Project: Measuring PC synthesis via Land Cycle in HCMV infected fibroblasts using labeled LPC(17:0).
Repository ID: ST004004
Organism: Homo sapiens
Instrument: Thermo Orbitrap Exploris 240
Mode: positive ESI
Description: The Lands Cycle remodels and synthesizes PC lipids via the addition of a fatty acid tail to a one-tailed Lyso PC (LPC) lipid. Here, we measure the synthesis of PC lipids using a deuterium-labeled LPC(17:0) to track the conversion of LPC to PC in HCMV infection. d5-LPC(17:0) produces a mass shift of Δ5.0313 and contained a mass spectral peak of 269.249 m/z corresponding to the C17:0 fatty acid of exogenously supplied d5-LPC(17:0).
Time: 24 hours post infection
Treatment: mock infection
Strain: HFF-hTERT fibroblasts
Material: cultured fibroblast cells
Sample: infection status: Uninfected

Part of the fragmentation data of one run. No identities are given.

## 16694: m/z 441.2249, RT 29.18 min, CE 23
> 57.9922 3
> 70.9472 4
> 88.9778 4
> 206.1108 4
> 254.2245 4
> 271.8748 4
> 441.2245 100

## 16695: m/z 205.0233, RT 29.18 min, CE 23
> 67.9953 11
> 88.0145 10
> 88.9781 14
> 144.8259 10
> 180.9969 10
> 194.1331 10
> 205.0232 100

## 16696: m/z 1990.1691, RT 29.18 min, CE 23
> 178.7973 47
> 198.1824 53
> 202.0888 100
> 278.3006 51
> 363.7034 49
> 1063.0615 64
> 1212.1141 57

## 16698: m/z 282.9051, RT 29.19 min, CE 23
> 61.0765 86
> 131.0725 83
> 181.9331 100
> 218.9409 97
> 276.0413 100

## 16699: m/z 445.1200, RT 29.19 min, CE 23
> 61.4401 38
> 79.2940 37
> 82.5543 41
> 82.8167 36
> 90.7056 38
> 120.6833 37
> 121.0803 43
> 128.0309 40
> 335.4413 41
> 359.0285 100

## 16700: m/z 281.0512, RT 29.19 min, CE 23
> 65.0245 74
> 79.0070 56
> 88.9782 86
> 281.0520 100

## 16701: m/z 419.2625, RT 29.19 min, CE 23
> 50.8400 92
> 61.1207 93
> 61.3105 93
> 64.8286 96
> 69.1012 89
> 73.8699 100
> 98.4755 90
> 114.3292 89
> 226.8693 98
> 312.5566 88

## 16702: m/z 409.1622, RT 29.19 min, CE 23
> 78.0997 22
> 169.2136 22
> 177.0795 23
> 185.1292 22
> 234.1694 23
> 240.8120 23
> 248.9652 21
> 318.7909 27
> 379.3150 24
> 409.1620 100

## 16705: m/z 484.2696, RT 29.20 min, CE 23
> 70.9104 40
> 198.9157 42
> 346.1062 41
> 484.2757 100

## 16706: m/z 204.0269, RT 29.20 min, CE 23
> 49.0057 11
> 88.9782 12
> 146.1849 12
> 156.1293 12
> 157.2073 12
> 204.0273 100

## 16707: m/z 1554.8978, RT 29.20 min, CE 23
> 158.6567 92
> 172.2779 79
> 201.5481 100
> 227.0602 79
> 349.6394 83
> 369.8221 85
> 417.0118 88
> 630.6808 82
> 728.5851 98
> 1413.0312 98

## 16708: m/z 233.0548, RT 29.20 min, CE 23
> 65.0357 16
> 65.0883 16
> 88.9779 22
> 89.0936 16
> 105.8577 15
> 158.0895 18
> 176.0261 14
> 233.0544 100
